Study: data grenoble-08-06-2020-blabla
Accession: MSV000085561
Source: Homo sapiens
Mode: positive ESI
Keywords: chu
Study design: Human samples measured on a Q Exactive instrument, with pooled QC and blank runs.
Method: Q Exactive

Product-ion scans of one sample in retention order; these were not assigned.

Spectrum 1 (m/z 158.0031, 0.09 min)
55.9352 / 16.8; 70.9425 / 11.8; 72.9378 / 5.0; 78.9977 / 11.1; 88.9529 / 6.0; 97.0081 / 40.4; 106.9923 / 27.3; 111.9686 / 17.2; 125.0027 / 100.0; 128.9508 / 9.1; 129.9790 / 12.8; 135.9454 / 5.3; 146.9613 / 11.7; 153.9559 / 7.0

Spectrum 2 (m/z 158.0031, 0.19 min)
55.9352 / 15.4; 70.9426 / 7.0; 72.9379 / 4.5; 78.9977 / 11.4; 97.0081 / 43.7; 106.9924 / 26.9; 111.9687 / 11.8; 112.1124 / 5.2; 125.0028 / 100.0; 128.9510 / 7.4; 129.9791 / 7.8; 135.9455 / 4.8; 146.9615 / 9.2; 153.9558 / 5.6

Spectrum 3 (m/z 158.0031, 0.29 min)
55.9353 / 15.7; 70.9425 / 6.5; 78.9977 / 9.9; 97.0081 / 43.6; 106.9923 / 25.1; 111.9687 / 10.5; 112.0761 / 4.6; 112.1124 / 5.3; 125.0027 / 100.0; 128.9510 / 9.7; 129.9790 / 7.4; 135.9454 / 5.5; 146.9613 / 9.7; 153.9558 / 6.3

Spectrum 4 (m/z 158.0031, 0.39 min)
55.9352 / 14.9; 70.9425 / 6.2; 72.9379 / 4.3; 78.9977 / 8.6; 97.0081 / 40.5; 106.9924 / 24.5; 111.9687 / 9.4; 112.0762 / 4.5; 125.0027 / 100.0; 128.9510 / 6.8; 129.9791 / 6.5; 135.9453 / 4.1; 146.9615 / 10.3; 153.9558 / 5.2

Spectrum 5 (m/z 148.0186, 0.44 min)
92.0499 / 51.6; 120.0451 / 66.0; 120.0558 / 42.2; 130.0286 / 100.0; 130.0864 / 37.8; 138.0351 / 46.7

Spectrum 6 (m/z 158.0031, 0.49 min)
55.9352 / 18.5; 70.9425 / 5.2; 72.9379 / 4.6; 78.9977 / 11.0; 97.0081 / 43.1; 106.9923 / 25.0; 111.9687 / 7.4; 112.0759 / 4.8; 125.0027 / 100.0; 128.9509 / 8.6; 129.9790 / 6.2; 135.9456 / 4.9; 146.9613 / 11.1; 153.9559 / 6.8

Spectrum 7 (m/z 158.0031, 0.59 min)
55.9352 / 18.1; 70.9425 / 5.6; 78.9977 / 10.2; 97.0081 / 42.1; 106.9923 / 25.8; 111.9686 / 8.4; 112.0761 / 5.0; 125.0027 / 100.0; 125.9613 / 4.6; 128.9509 / 11.1; 129.9790 / 5.7; 135.9454 / 5.1; 146.9614 / 12.7; 153.9558 / 5.8

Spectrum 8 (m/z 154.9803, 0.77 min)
55.1889 / 4.3; 67.8272 / 7.5; 67.8304 / 10.4; 77.1877 / 5.2; 124.6266 / 5.6; 133.5958 / 4.3; 137.0687 / 13.3; 138.0525 / 100.0

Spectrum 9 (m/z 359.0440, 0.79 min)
62.9826 / 8.3; 96.9223 / 26.6; 112.8961 / 4.8; 114.8936 / 3.6; 132.0034 / 7.5; 146.0189 / 3.9; 199.9907 / 9.1; 204.0245 / 5.8; 232.8965 / 10.7; 255.0330 / 3.9; 269.0484 / 23.9; 287.0585 / 4.5; 301.0383 / 7.3; 359.0436 / 100.0

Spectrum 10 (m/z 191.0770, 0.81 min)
62.9825 / 10.1; 80.9484 / 1.6; 84.0814 / 3.1; 122.9248 / 18.8; 134.0191 / 1.8; 173.0298 / 38.7; 191.0766 / 100.0

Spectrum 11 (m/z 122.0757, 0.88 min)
58.9957 / 3.2; 61.0405 / 100.0; 62.0375 / 36.1; 62.0438 / 51.6; 63.0443 / 3.0; 76.0221 / 3.3

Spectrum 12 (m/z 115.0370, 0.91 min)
70.0659 / 100.0

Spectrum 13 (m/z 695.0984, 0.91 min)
62.9825 / 7.2; 132.0034 / 6.2; 199.9909 / 6.7; 204.0243 / 7.4; 255.0336 / 3.6; 269.0483 / 15.6; 287.0596 / 4.3; 301.0378 / 4.8; 315.0811 / 13.7; 337.0620 / 27.6; 359.0434 / 49.7; 381.0251 / 3.2; 403.0075 / 21.6; 695.0970 / 100.0

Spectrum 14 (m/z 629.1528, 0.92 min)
132.0032 / 8.2; 138.0525 / 3.4; 146.0189 / 3.7; 175.0454 / 3.7; 203.0767 / 5.5; 204.0243 / 11.0; 247.0661 / 3.2; 279.0561 / 8.7; 315.0796 / 13.4; 337.0615 / 100.0; 629.1517 / 62.1

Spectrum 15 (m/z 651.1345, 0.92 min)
62.9826 / 5.8; 132.0032 / 4.2; 182.0425 / 4.1; 199.9905 / 6.4; 204.0244 / 4.1; 255.0327 / 3.1; 257.0750 / 2.5; 269.0483 / 19.1; 287.0584 / 4.7; 301.0382 / 4.9; 315.0799 / 83.4; 359.0434 / 52.9; 651.1336 / 100.0

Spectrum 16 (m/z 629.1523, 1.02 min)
132.0033 / 7.7; 138.0528 / 3.6; 146.0187 / 3.1; 203.0767 / 5.7; 204.0242 / 9.9; 279.0560 / 7.2; 315.0795 / 14.0; 337.0614 / 100.0; 629.1515 / 57.7

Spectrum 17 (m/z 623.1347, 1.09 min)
56.9656 / 16.5; 125.1075 / 2.8; 142.0176 / 2.5; 164.0231 / 3.9; 199.0751 / 5.3; 217.0860 / 2.6; 225.0546 / 14.8; 243.0653 / 23.3; 261.0762 / 5.8; 269.0444 / 8.7; 287.0548 / 37.9; 305.0656 / 16.4; 331.0453 / 33.1; 623.1349 / 100.0

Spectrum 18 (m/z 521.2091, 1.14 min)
70.0659 / 72.6; 132.0656 / 15.9; 160.0606 / 3.6; 229.1182 / 100.0; 293.0977 / 6.6

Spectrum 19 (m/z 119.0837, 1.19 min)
55.0551 / 4.5; 56.0585 / 11.9; 72.0815 / 28.0; 73.0849 / 100.0

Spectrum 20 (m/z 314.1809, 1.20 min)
55.0551 / 5.9; 72.0815 / 97.6; 118.0866 / 100.0; 182.0424 / 28.4; 257.0742 / 15.8

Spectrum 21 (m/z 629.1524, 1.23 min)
132.0031 / 7.1; 138.0525 / 3.1; 146.0187 / 3.7; 160.0603 / 3.4; 175.0456 / 3.3; 178.0091 / 3.3; 203.0770 / 4.6; 204.0241 / 11.3; 247.0667 / 3.7; 279.0560 / 8.4; 293.0978 / 4.2; 315.0793 / 12.9; 337.0614 / 100.0; 629.1510 / 57.7

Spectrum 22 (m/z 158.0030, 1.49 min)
78.9977 / 10.5; 97.0081 / 42.9; 106.9923 / 24.7; 112.0759 / 3.6; 125.0027 / 100.0

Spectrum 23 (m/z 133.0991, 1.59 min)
69.0706 / 3.9; 70.0740 / 11.8; 86.0971 / 22.7; 87.1004 / 100.0

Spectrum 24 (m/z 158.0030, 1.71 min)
55.9352 / 4.0; 78.9977 / 11.1; 97.0081 / 42.2; 106.9923 / 24.7; 112.0761 / 3.3; 112.1124 / 4.8; 125.0027 / 100.0

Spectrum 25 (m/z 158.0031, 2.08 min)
55.9352 / 7.1; 78.9977 / 10.6; 84.0452 / 3.2; 97.0081 / 39.9; 106.9923 / 24.4; 111.9687 / 3.1; 112.0760 / 4.1; 112.1126 / 4.4; 125.0027 / 100.0; 146.9613 / 4.5

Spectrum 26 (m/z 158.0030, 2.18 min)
55.9352 / 5.5; 70.9425 / 3.2; 78.9977 / 10.1; 84.0452 / 3.7; 97.0081 / 42.2; 106.9923 / 25.5; 111.9687 / 4.2; 112.0761 / 5.0; 112.1124 / 3.8; 125.0027 / 100.0; 128.9509 / 3.6; 146.9615 / 4.5

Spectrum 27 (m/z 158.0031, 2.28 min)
55.9353 / 5.9; 70.9425 / 3.2; 78.9977 / 10.1; 84.0451 / 3.7; 97.0081 / 40.4; 106.9923 / 23.4; 111.9686 / 4.2; 112.0761 / 5.1; 112.1124 / 4.3; 125.0027 / 100.0; 146.9611 / 4.0; 153.9554 / 3.2

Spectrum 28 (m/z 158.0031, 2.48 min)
55.9352 / 7.8; 60.0452 / 10.6; 78.9977 / 9.4; 84.0451 / 4.9; 97.0081 / 42.3; 106.9923 / 24.5; 111.9689 / 4.2; 112.0760 / 5.1; 112.1123 / 4.1; 125.0027 / 100.0; 128.9510 / 4.8; 146.9613 / 5.7

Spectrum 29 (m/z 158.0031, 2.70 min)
55.9352 / 9.1; 70.9425 / 3.8; 78.9977 / 10.4; 84.0450 / 3.8; 97.0081 / 42.8; 106.9923 / 25.5; 111.9686 / 5.1; 112.0761 / 5.5; 112.1124 / 3.3; 125.0027 / 100.0; 128.9509 / 4.4; 146.9612 / 4.7; 153.9561 / 3.7

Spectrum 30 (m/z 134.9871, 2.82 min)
55.9353 / 16.7; 60.9872 / 3.2; 72.9378 / 6.7; 78.9977 / 12.1; 79.0548 / 3.1; 90.9482 / 6.6; 93.0704 / 3.2; 97.0081 / 100.0; 106.9922 / 4.9; 107.0495 / 6.4; 125.0026 / 28.9; 125.9612 / 5.7

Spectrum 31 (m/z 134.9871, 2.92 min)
55.9353 / 15.1; 72.9379 / 6.6; 78.9977 / 13.0; 79.0550 / 4.4; 90.9483 / 5.8; 93.0703 / 3.6; 97.0081 / 100.0; 106.9925 / 5.6; 107.0495 / 6.1; 107.0859 / 3.0; 125.0028 / 27.1; 125.9612 / 5.9

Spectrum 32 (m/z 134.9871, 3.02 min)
55.9352 / 15.7; 72.9378 / 6.9; 78.9978 / 11.7; 79.0550 / 4.1; 90.9482 / 7.1; 93.0704 / 4.2; 97.0081 / 100.0; 106.9925 / 6.0; 107.0494 / 5.4; 125.0027 / 23.2; 125.9613 / 4.7

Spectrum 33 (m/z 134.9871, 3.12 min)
55.9353 / 16.7; 72.9379 / 8.0; 78.9977 / 10.8; 79.0549 / 4.5; 90.9484 / 6.7; 93.0704 / 3.8; 97.0081 / 100.0; 106.9925 / 7.0; 107.0496 / 6.1; 107.9509 / 3.3; 125.0027 / 26.1; 125.9614 / 5.8

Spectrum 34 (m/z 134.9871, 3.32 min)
55.9352 / 15.9; 72.9379 / 5.6; 78.9976 / 11.5; 79.0548 / 3.2; 90.9482 / 6.3; 93.0705 / 3.2; 97.0081 / 100.0; 106.9924 / 5.5; 107.0496 / 3.4; 125.0027 / 25.6; 125.9610 / 5.3

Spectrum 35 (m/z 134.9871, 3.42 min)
55.9353 / 21.5; 60.9872 / 3.0; 72.9379 / 10.0; 78.9977 / 10.6; 79.0549 / 4.1; 90.9484 / 6.8; 93.0704 / 3.4; 97.0081 / 100.0; 106.9925 / 5.5; 107.0495 / 6.6; 107.9508 / 3.3; 125.0028 / 26.3; 125.9610 / 6.0

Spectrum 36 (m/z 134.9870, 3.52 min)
55.9352 / 19.2; 72.9379 / 8.4; 78.9977 / 10.8; 79.0548 / 3.3; 90.9483 / 8.0; 93.0704 / 3.3; 97.0081 / 100.0; 106.9924 / 5.3; 107.0496 / 5.8; 125.0027 / 27.0; 125.9610 / 5.3

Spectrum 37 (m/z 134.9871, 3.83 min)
55.9352 / 19.7; 71.9300 / 3.1; 72.9378 / 10.3; 78.9977 / 12.2; 79.0548 / 3.7; 90.9482 / 8.3; 97.0081 / 100.0; 106.9922 / 5.4; 107.0497 / 6.0; 125.0027 / 29.2; 125.9614 / 6.2

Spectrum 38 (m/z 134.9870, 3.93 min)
55.9352 / 18.3; 72.9378 / 9.0; 78.9977 / 10.5; 79.0549 / 4.0; 90.9482 / 6.4; 97.0081 / 100.0; 106.9925 / 5.6; 107.0494 / 5.1; 125.0027 / 28.0; 125.9612 / 6.4

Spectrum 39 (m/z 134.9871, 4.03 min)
55.9352 / 19.0; 72.9378 / 7.4; 78.9977 / 11.9; 79.0549 / 3.1; 90.9481 / 6.2; 93.0704 / 3.5; 97.0081 / 100.0; 106.9922 / 4.8; 107.0496 / 5.1; 125.0027 / 29.1; 125.9611 / 7.5

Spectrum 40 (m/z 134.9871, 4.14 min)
55.9352 / 22.4; 72.9378 / 10.1; 78.9977 / 11.2; 79.0548 / 4.0; 90.9481 / 7.8; 97.0081 / 100.0; 106.9923 / 5.4; 107.0495 / 5.8; 107.9507 / 3.6; 125.0026 / 27.7; 125.9610 / 6.2

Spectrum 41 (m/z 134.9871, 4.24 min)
55.9352 / 17.9; 60.9872 / 3.2; 72.9378 / 10.2; 78.9977 / 12.9; 79.0548 / 3.9; 90.9482 / 8.6; 97.0081 / 100.0; 106.9925 / 5.3; 107.0497 / 5.6; 125.0027 / 28.1; 125.9611 / 7.0

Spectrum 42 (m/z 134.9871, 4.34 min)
55.9352 / 22.4; 72.9379 / 10.8; 78.9977 / 12.5; 79.0549 / 3.9; 90.9483 / 7.2; 93.0704 / 3.1; 97.0081 / 100.0; 106.9925 / 6.1; 107.0495 / 5.9; 107.9510 / 3.5; 108.9587 / 3.2; 125.0027 / 27.9; 125.9611 / 6.5

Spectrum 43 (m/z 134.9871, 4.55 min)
55.9352 / 19.2; 72.9379 / 7.5; 78.9976 / 10.8; 90.9482 / 7.6; 97.0081 / 100.0; 106.9923 / 6.2; 107.0497 / 5.2; 108.9587 / 3.3; 125.0027 / 30.4; 125.9611 / 7.1

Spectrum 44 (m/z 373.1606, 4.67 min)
52.0319 / 5.0; 68.0917 / 14.4; 78.1108 / 5.1; 93.9001 / 5.5; 110.0609 / 8.0; 152.0706 / 100.0; 267.7504 / 6.1; 328.1022 / 10.6; 370.2786 / 6.2; 373.1602 / 82.8

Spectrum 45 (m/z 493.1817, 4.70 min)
103.0547 / 4.6; 120.0811 / 100.0; 152.0707 / 10.7; 166.0863 / 70.7; 493.1820 / 6.5

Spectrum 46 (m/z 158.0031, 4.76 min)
55.9352 / 4.1; 78.9977 / 12.1; 97.0081 / 40.8; 106.9923 / 28.1; 112.1124 / 5.2; 125.0027 / 100.0

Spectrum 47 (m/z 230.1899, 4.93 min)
98.0620 / 9.5; 100.0776 / 6.5; 125.1094 / 28.3; 126.0934 / 100.0; 143.1201 / 14.0; 185.1313 / 99.3

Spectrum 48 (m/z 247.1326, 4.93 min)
70.0305 / 28.7; 74.0255 / 25.9; 86.0983 / 100.0; 88.0412 / 12.5; 132.1040 / 39.1; 155.1202 / 6.2; 166.0883 / 5.0; 201.1263 / 65.2; 212.0948 / 4.4; 229.1219 / 4.0; 247.1325 / 34.0

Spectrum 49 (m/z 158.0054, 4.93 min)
55.9361 / 4.1; 70.0669 / 15.4; 78.9989 / 12.5; 97.0096 / 41.7; 106.9939 / 27.0; 112.0777 / 12.8; 116.0727 / 3.9; 125.0046 / 100.0; 148.0208 / 3.7

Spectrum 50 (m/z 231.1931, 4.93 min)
85.0303 / 4.7; 110.0620 / 35.2; 126.0934 / 5.7; 127.0969 / 8.8; 152.0729 / 100.0; 186.1348 / 10.6

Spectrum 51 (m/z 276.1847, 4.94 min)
60.0825 / 10.9; 69.0717 / 9.0; 85.0303 / 100.0; 103.0409 / 7.0; 115.0772 / 5.0; 121.0304 / 37.0; 144.1041 / 3.6; 145.0516 / 7.6; 196.0373 / 15.2; 200.9881 / 21.8; 217.1100 / 4.2; 276.1845 / 81.9

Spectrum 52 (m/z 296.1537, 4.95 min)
60.0825 / 11.4; 85.0303 / 100.0; 107.0511 / 12.1; 144.1042 / 3.1; 237.0793 / 6.2; 296.1535 / 67.4

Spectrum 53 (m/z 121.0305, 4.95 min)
55.0193 / 2.3; 61.0412 / 5.1; 61.9694 / 1.4; 65.0403 / 14.4; 71.0144 / 2.3; 79.0562 / 2.4; 91.0562 / 2.4; 92.0592 / 1.6; 93.0718 / 6.2; 94.0752 / 1.8; 103.0560 / 1.6; 104.0595 / 16.6; 111.0460 / 9.1; 121.0305 / 100.0

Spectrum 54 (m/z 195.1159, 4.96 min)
70.0669 / 56.2; 89.0617 / 2.4; 92.0513 / 2.0; 98.0620 / 24.3; 120.0464 / 37.3; 195.1157 / 100.0

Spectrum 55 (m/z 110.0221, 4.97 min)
65.0404 / 21.6; 78.0003 / 4.6; 82.0671 / 10.3; 87.0059 / 100.0; 92.0514 / 16.9; 93.0353 / 11.8; 96.0112 / 14.0; 97.0115 / 5.0

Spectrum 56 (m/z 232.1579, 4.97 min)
60.0825 / 9.7; 85.0303 / 100.0; 110.0620 / 18.9; 138.0571 / 6.4; 152.0729 / 55.8; 173.0835 / 13.8; 232.1576 / 42.7

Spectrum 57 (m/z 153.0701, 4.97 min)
110.0621 / 35.9; 111.0654 / 100.0; 112.0494 / 3.3

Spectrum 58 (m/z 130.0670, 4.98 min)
56.0511 / 0.7; 60.9881 / 1.0; 78.9989 / 2.3; 84.0463 / 8.8; 84.0826 / 17.2; 97.0095 / 21.0; 103.0563 / 2.9; 120.0256 / 5.8; 130.0672 / 100.0

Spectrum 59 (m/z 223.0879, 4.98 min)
120.0828 / 22.6; 123.0938 / 15.7; 124.0526 / 14.5; 125.0559 / 14.9; 144.0829 / 12.2; 146.0622 / 56.8; 155.9768 / 8.0; 166.0882 / 9.4; 181.0744 / 23.8; 182.0788 / 76.6; 188.0734 / 100.0; 200.9751 / 11.0; 205.1015 / 8.5; 223.0883 / 56.7

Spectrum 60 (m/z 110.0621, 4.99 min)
65.0404 / 4.0; 78.0006 / 6.3; 82.0669 / 4.4; 87.0060 / 100.0; 88.0061 / 3.4; 92.0512 / 3.8; 93.0356 / 4.3; 96.0114 / 14.5; 97.0114 / 3.6; 110.0622 / 52.7

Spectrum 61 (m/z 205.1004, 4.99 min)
118.0671 / 21.6; 132.0828 / 7.9; 144.0829 / 14.6; 146.0623 / 73.0; 159.0941 / 8.6; 170.0624 / 5.2; 188.0734 / 100.0

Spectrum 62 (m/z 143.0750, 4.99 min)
60.9881 / 2.2; 69.0352 / 6.9; 96.9463 / 2.1; 97.0096 / 2.5; 97.0309 / 1.9; 98.0620 / 2.7; 115.0564 / 3.4; 116.0645 / 2.4; 117.0598 / 3.4; 117.0718 / 5.0; 120.0257 / 16.6; 125.0252 / 5.7; 126.0935 / 4.4; 143.0751 / 100.0

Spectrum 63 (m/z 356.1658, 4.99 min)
118.0669 / 10.9; 132.0829 / 5.5; 144.0831 / 9.5; 146.0622 / 51.6; 159.0940 / 7.9; 170.0624 / 4.2; 188.0733 / 100.0; 205.1002 / 73.0

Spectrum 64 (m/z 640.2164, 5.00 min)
118.0671 / 4.6; 132.0829 / 3.0; 144.0831 / 7.2; 146.0623 / 44.1; 159.0943 / 4.9; 188.0735 / 100.0; 205.1003 / 72.3; 409.1927 / 17.9; 436.1233 / 4.5

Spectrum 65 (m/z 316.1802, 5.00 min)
57.0351 / 3.1; 60.0825 / 12.7; 81.0718 / 12.3; 85.0303 / 84.0; 85.0666 / 3.3; 91.0561 / 2.6; 109.0668 / 14.5; 127.0773 / 4.6; 137.0618 / 15.6; 155.0727 / 15.3; 239.0950 / 4.2; 257.1052 / 3.2; 298.2055 / 2.7; 316.1803 / 100.0

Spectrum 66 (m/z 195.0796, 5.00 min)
70.0669 / 38.2; 89.0617 / 6.4; 92.0513 / 4.9; 98.0620 / 15.4; 109.9607 / 3.8; 120.0464 / 100.0

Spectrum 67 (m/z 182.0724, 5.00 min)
69.0465 / 3.1; 72.9390 / 3.2; 80.0513 / 3.1; 96.0575 / 3.6; 97.0611 / 8.1; 108.0464 / 82.8; 113.9659 / 4.9; 124.0526 / 49.9; 125.0564 / 100.0; 136.0779 / 7.3; 140.0727 / 14.3; 142.0633 / 12.2; 143.0675 / 23.9; 150.0574 / 4.0

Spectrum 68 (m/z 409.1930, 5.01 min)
118.0669 / 11.8; 132.0831 / 3.8; 144.0831 / 10.6; 146.0623 / 51.4; 159.0938 / 5.9; 188.0733 / 100.0; 205.1003 / 95.5

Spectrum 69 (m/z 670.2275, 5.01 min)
118.0671 / 6.7; 144.0833 / 7.4; 146.0623 / 39.5; 159.0936 / 6.1; 188.0734 / 100.0; 205.1002 / 88.4; 409.1939 / 16.1; 466.1363 / 6.9

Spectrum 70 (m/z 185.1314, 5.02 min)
98.0620 / 12.1; 100.0777 / 6.7; 125.1094 / 22.4; 126.0934 / 100.0; 143.1201 / 12.6; 185.1313 / 22.9

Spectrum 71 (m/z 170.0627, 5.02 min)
55.9361 / 4.2; 88.9706 / 3.8; 93.0592 / 1.8; 97.0094 / 2.2; 115.0562 / 16.5; 124.0778 / 2.1; 124.0889 / 1.5; 128.9528 / 24.6; 142.0673 / 16.4; 146.9635 / 22.5; 146.9836 / 2.6; 148.0204 / 2.5; 152.0728 / 2.8; 170.0625 / 100.0

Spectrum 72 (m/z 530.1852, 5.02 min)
68.0878 / 3.6; 70.0669 / 5.4; 118.0667 / 7.5; 132.0827 / 4.3; 144.0828 / 10.0; 146.0622 / 62.5; 159.0943 / 6.1; 170.0627 / 4.8; 188.0734 / 98.3; 205.1002 / 100.0; 530.1848 / 4.8

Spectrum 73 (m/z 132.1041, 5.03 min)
69.0717 / 5.6; 86.0983 / 100.0; 104.0514 / 11.7; 117.0592 / 9.6; 132.1034 / 3.8

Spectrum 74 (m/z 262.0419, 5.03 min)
84.0462 / 68.1; 85.0495 / 32.6; 86.0983 / 100.0; 87.1016 / 76.1; 108.0464 / 66.8; 130.0520 / 16.2; 131.0558 / 9.7; 132.1039 / 64.4; 133.1074 / 66.3; 140.0726 / 8.6; 182.0839 / 74.6; 199.1188 / 22.9; 245.1248 / 23.4; 262.0416 / 20.8

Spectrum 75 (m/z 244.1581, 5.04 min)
60.0824 / 4.8; 83.0510 / 12.9; 85.0303 / 100.0; 101.0616 / 4.1; 185.0836 / 25.8; 244.1579 / 40.6

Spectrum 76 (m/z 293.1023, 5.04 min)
56.0511 / 4.5; 60.0461 / 4.3; 74.0619 / 10.4; 86.0619 / 16.4; 88.0412 / 10.1; 102.0569 / 5.5; 114.0570 / 13.4; 132.0676 / 74.2; 136.0778 / 5.2; 160.0628 / 100.0; 293.1010 / 42.6

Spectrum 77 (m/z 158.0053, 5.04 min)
56.0511 / 6.0; 69.0716 / 14.4; 74.0254 / 6.1; 95.0874 / 22.1; 97.0095 / 4.5; 112.1141 / 100.0; 125.0045 / 11.0

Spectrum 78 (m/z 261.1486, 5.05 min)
84.0463 / 56.1; 86.0983 / 100.0; 130.0519 / 13.7; 132.1040 / 67.0; 142.0521 / 4.2; 161.0414 / 10.7; 179.0523 / 4.5; 198.1156 / 14.6; 244.1214 / 15.0; 261.1483 / 37.5

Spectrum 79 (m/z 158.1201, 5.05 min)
56.0511 / 5.5; 69.0716 / 12.0; 74.0255 / 5.6; 95.0875 / 19.8; 112.1141 / 100.0; 125.0046 / 5.7; 158.1199 / 12.3

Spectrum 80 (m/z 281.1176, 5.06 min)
70.0305 / 26.0; 74.0254 / 14.0; 120.0828 / 100.0; 166.0887 / 32.6; 235.1111 / 37.7; 281.1175 / 37.4

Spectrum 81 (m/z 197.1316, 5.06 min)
70.0669 / 100.0; 82.0670 / 46.9; 84.0826 / 19.4; 116.0727 / 51.4; 121.0304 / 4.6; 122.0336 / 9.7; 130.0886 / 8.5; 134.0985 / 76.4; 162.0934 / 6.2; 197.1316 / 46.9

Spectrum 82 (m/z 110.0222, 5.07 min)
78.0006 / 7.7; 87.0059 / 100.0; 88.0061 / 3.4; 96.0112 / 14.1; 97.0115 / 3.3

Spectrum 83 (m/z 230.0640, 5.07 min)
55.0559 / 14.0; 70.0670 / 7.8; 97.0095 / 28.6; 125.0045 / 22.7; 125.1093 / 14.9; 126.0934 / 46.7; 148.0207 / 15.0; 161.0414 / 34.5; 179.0521 / 64.2; 185.1312 / 47.3; 189.0366 / 100.0; 207.0474 / 66.3; 212.0951 / 10.7; 225.0583 / 16.7

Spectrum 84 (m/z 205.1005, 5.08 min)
118.0671 / 20.7; 132.0829 / 6.8; 144.0829 / 11.7; 146.0622 / 65.3; 159.0941 / 8.8; 170.0628 / 4.5; 188.0734 / 100.0

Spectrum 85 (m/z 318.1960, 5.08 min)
55.0559 / 4.7; 60.0825 / 13.8; 69.0716 / 3.2; 83.0874 / 16.1; 85.0303 / 68.3; 93.0716 / 2.7; 111.0823 / 9.3; 121.0668 / 2.5; 139.0773 / 7.1; 144.1038 / 3.1; 157.0883 / 19.3; 175.0992 / 26.4; 259.1212 / 7.4; 318.1957 / 100.0

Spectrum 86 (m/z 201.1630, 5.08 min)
57.0351 / 4.7; 69.0716 / 4.5; 72.0462 / 9.4; 72.0825 / 7.4; 86.0620 / 5.5; 86.0983 / 86.5; 114.0934 / 5.2; 128.1090 / 74.6; 131.1200 / 3.7; 142.1247 / 23.3; 145.1357 / 100.0; 159.1516 / 22.9; 183.1517 / 3.1; 201.1626 / 50.9

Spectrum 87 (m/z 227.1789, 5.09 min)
55.0559 / 10.7; 83.0874 / 7.1; 100.1141 / 100.0; 125.0730 / 7.8; 209.1327 / 8.8; 209.1679 / 18.6; 227.1787 / 49.9

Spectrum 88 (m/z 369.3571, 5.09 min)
67.0561 / 7.8; 69.0716 / 7.5; 81.0717 / 18.0; 93.0717 / 7.6; 95.0875 / 19.3; 105.0718 / 8.6; 107.0873 / 7.7; 109.1032 / 17.1; 119.0877 / 8.0; 135.1189 / 13.5; 147.1190 / 21.8; 161.1349 / 14.7; 175.1509 / 6.7; 369.3567 / 100.0

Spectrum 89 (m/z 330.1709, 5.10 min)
60.0461 / 10.7; 60.0825 / 19.9; 81.0718 / 8.3; 84.0463 / 8.4; 85.0303 / 100.0; 86.0984 / 17.0; 95.0875 / 19.4; 105.0718 / 11.4; 106.0519 / 27.9; 123.0825 / 54.9; 151.0777 / 40.3; 169.0885 / 6.2; 197.1315 / 8.1; 253.1107 / 6.2

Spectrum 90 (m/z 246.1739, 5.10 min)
57.0716 / 3.2; 60.0825 / 10.1; 85.0303 / 100.0; 187.0993 / 13.3; 246.1736 / 54.5

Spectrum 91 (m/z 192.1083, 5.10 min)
57.0716 / 9.3; 61.0124 / 17.3; 69.0717 / 56.5; 73.0666 / 9.7; 87.0281 / 3.6; 90.0391 / 3.4; 97.0667 / 17.0; 108.0498 / 9.4; 115.0774 / 29.1; 128.1091 / 100.0; 146.0984 / 3.2; 175.0814 / 56.7; 192.1059 / 4.4
